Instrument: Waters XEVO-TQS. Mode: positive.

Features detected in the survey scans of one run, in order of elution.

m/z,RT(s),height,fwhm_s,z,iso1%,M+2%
147.578,399,4.6e7,18,-,-,-
147.514,399,3.6e7,14,-,-,-
363.752,399,3.0e7,10,-,-,-
363.880,399,3.0e7,10,-,-,-
364.008,399,2.9e7,12,-,-,-
363.944,399,2.8e7,10,-,-,-
363.688,399,2.8e7,14,-,-,-
364.072,399,2.7e7,12,-,-,-
363.816,399,2.7e7,12,-,-,-
364.136,399,2.6e7,12,-,-,-
363.624,399,2.5e7,16,-,-,-
358.245,399,2.3e7,16,-,-,-
364.328,399,1.9e7,12,-,-,-
364.456,399,1.7e7,8,-,-,-
364.520,399,1.4e7,8,-,-,-
658.899,401,8.9e7,8,-,-,-
657.874,401,8.8e7,10,-,-,-
658.707,401,8.8e7,8,-,-,-
658.003,401,8.8e7,10,-,-,-
658.963,401,8.4e7,10,-,-,-
658.835,401,8.3e7,8,-,-,-
658.643,401,8.3e7,10,-,-,-
659.027,401,8.2e7,8,-,-,-
657.939,401,8.2e7,10,-,-,-
658.067,401,8.2e7,10,-,-,-
658.515,401,8.1e7,8,-,-,-
658.451,401,8.0e7,8,-,-,-
658.387,401,7.9e7,10,-,-,-
659.091,401,7.3e7,8,-,-,-
658.131,401,7.2e7,10,-,-,-
658.195,401,7.1e7,10,-,-,-
659.155,401,7.0e7,8,-,-,-
658.323,401,6.6e7,10,-,-,-
659.219,401,6.4e7,8,-,-,-
658.259,401,6.1e7,10,-,-,-
659.283,401,5.7e7,10,-,-,-
659.347,401,4.6e7,8,-,-,-
659.411,401,4.2e7,10,-,-,-
363.560,401,3.6e7,10,-,-,-
659.603,401,3.5e7,8,-,-,-
364.200,401,2.2e7,14,-,-,-
364.264,401,2.1e7,18,-,-,-
364.392,401,1.3e7,12,-,-,-
254.132,403,2.7e7,20,-,-,-
745.197,403,9.8e6,12,-,-,-
745.389,403,9.3e6,10,-,-,-
327.000,405,1.5e7,12,-,-,-
424.001,405,1.4e7,12,-,-,-
99.996,405,1.4e7,14,-,-,-
326.936,405,1.3e7,12,-,-,-
700.896,405,1.3e7,14,-,-,-
423.873,405,1.3e7,10,-,-,-
699.807,405,1.2e7,14,-,-,-
142.006,405,8.7e6,10,-,-,-
279.105,407,3.3e7,35,-,-,-
279.041,407,3.2e7,35,-,-,-
278.721,407,3.2e7,33,-,-,-
278.913,407,3.2e7,35,-,-,-
278.849,407,2.9e7,35,-,-,-
278.785,407,2.8e7,35,-,-,-
278.657,407,2.6e7,33,-,-,-
469.395,407,1.5e7,10,-,-,-
278.529,407,1.2e7,22,-,-,-
568.374,407,1.0e7,12,-,-,-
252.340,409,3.1e7,20,-,-,-
279.169,409,3.1e7,33,-,-,-
461.263,409,2.8e7,10,-,-,-
278.593,409,2.0e7,33,-,-,-
183.054,409,1.2e7,12,-,-,-
252.404,411,2.0e7,16,-,-,-
251.891,413,5.2e7,22,-,-,-
252.276,413,3.4e7,24,-,-,-
278.977,413,3.2e7,35,-,-,-
145.657,413,2.7e7,16,-,-,-
253.812,413,2.7e7,20,-,-,-
253.684,413,2.5e7,20,-,-,-
279.361,413,2.4e7,33,-,-,-
253.556,413,1.9e7,20,-,-,-
326.871,413,1.4e7,14,-,-,-
326.615,413,1.3e7,12,-,-,-
251.763,415,4.9e7,24,-,-,-
252.019,415,4.9e7,22,-,-,-
251.955,415,4.8e7,24,-,-,-
251.699,415,4.8e7,22,-,-,-
251.827,415,4.8e7,22,-,-,-
252.083,415,4.8e7,24,-,-,-
252.147,415,4.5e7,22,-,-,-
251.635,415,4.3e7,24,-,-,-
251.571,415,4.2e7,20,-,-,-
252.212,415,3.8e7,24,-,-,-
254.004,415,3.3e7,20,-,-,-
253.876,415,3.2e7,20,-,-,-
253.940,415,3.2e7,20,-,-,-
253.620,415,3.1e7,20,-,-,-
254.068,415,3.0e7,20,-,-,-
254.197,415,2.6e7,24,-,-,-
279.297,415,2.5e7,33,-,-,-
268.091,415,2.5e7,12,-,-,-
254.261,415,2.5e7,20,-,-,-
145.593,415,2.4e7,14,-,-,-
251.443,415,2.3e7,20,-,-,-
364.968,415,2.0e7,18,-,-,-
253.492,415,1.9e7,16,-,-,-
421.504,417,4.9e7,8,-,-,-
145.977,417,2.9e7,16,-,-,-
674.072,423,8.4e7,6,-,-,-
674.136,423,7.3e7,6,-,-,-
146.041,425,3.0e7,31,-,-,-
146.105,427,3.1e7,27,-,-,-
147.386,429,8.6e7,80,-,-,-
145.465,431,6.6e7,82,-,-,-
655.826,431,3.0e7,8,-,-,-
144.376,433,6.3e7,88,-,-,-
279.041,433,3.4e7,24,-,-,-
278.785,435,3.4e7,16,-,-,-
278.977,435,3.4e7,24,-,-,-
656.146,435,3.0e7,24,-,-,-
251.443,437,8.6e7,10,-,-,-
254.261,437,8.2e7,10,-,-,-
253.556,437,8.0e7,12,-,-,-
253.492,437,6.2e7,10,-,-,-
363.432,437,5.6e7,22,-,-,-
254.325,437,5.5e7,10,-,-,-
423.937,437,5.2e7,12,-,-,-
424.065,437,4.9e7,14,-,-,-
424.001,437,4.9e7,12,-,-,-
363.496,437,4.9e7,18,-,-,-
424.129,437,4.6e7,12,-,-,-
702.432,437,4.3e7,10,-,-,-
702.240,437,4.2e7,12,-,-,-
702.368,437,3.9e7,10,-,-,-
702.304,437,3.9e7,12,-,-,-
702.560,437,3.8e7,10,-,-,-
658.451,439,6.3e7,14,-,-,-
658.515,439,6.3e7,16,-,-,-
658.259,439,6.2e7,14,-,-,-
658.387,439,6.1e7,14,-,-,-
658.579,439,5.9e7,16,-,-,-
658.323,439,5.8e7,14,-,-,-
658.131,439,5.5e7,16,-,-,-
658.195,439,5.4e7,14,-,-,-
658.643,439,5.4e7,16,-,-,-
423.809,439,5.3e7,12,-,-,-
658.067,439,5.3e7,16,-,-,-
658.003,439,5.3e7,14,-,-,-
423.873,439,5.1e7,14,-,-,-
421.888,439,4.9e7,10,-,-,-
658.771,439,4.9e7,16,-,-,-
423.745,439,4.7e7,12,-,-,-
421.696,439,4.6e7,16,-,-,-
657.939,439,4.5e7,16,-,-,-
658.707,439,4.5e7,14,-,-,-
422.016,439,4.3e7,10,-,-,-
421.952,439,4.3e7,10,-,-,-
421.760,439,4.3e7,10,-,-,-
421.824,439,4.2e7,10,-,-,-
421.632,439,4.0e7,10,-,-,-
702.176,439,3.9e7,10,-,-,-
658.899,439,3.9e7,14,-,-,-
658.835,439,3.8e7,16,-,-,-
658.963,439,3.7e7,14,-,-,-
424.257,439,3.7e7,10,-,-,-
659.027,439,3.6e7,12,-,-,-
278.913,439,3.6e7,24,-,-,-
657.874,439,3.3e7,16,-,-,-
278.721,439,3.1e7,16,-,-,-
279.297,439,3.0e7,16,-,-,-
614.405,441,6.3e7,10,-,-,-
614.469,441,5.9e7,10,-,-,-
614.277,441,5.9e7,10,-,-,-
700.127,441,3.1e7,16,-,-,-
659.091,441,3.0e7,12,-,-,-
526.311,444,8.2e7,10,-,-,-
526.247,444,7.5e7,10,-,-,-
526.375,444,7.3e7,10,-,-,-
526.439,444,6.7e7,10,-,-,-
526.119,444,6.7e7,10,-,-,-
526.503,444,6.7e7,10,-,-,-
526.055,444,6.4e7,10,-,-,-
526.183,444,6.3e7,10,-,-,-
526.567,444,6.3e7,10,-,-,-
526.631,444,5.9e7,8,-,-,-
525.991,444,5.9e7,10,-,-,-
525.927,444,5.6e7,10,-,-,-
482.199,444,5.4e7,8,-,-,-
482.263,444,5.4e7,8,-,-,-
482.391,444,5.2e7,8,-,-,-
482.455,444,5.1e7,8,-,-,-
482.519,444,5.1e7,8,-,-,-
279.169,444,3.2e7,24,-,-,-
482.327,446,5.6e7,8,-,-,-
482.135,446,5.6e7,8,-,-,-
421.568,446,4.7e7,16,-,-,-
805.374,446,4.6e7,10,-,-,-
761.522,446,4.1e7,8,-,-,-
279.105,446,3.4e7,24,-,-,-
717.285,448,5.1e7,12,-,-,-
717.349,448,4.6e7,10,-,-,-
717.477,448,4.4e7,8,-,-,-
672.727,450,7.6e7,18,-,-,-
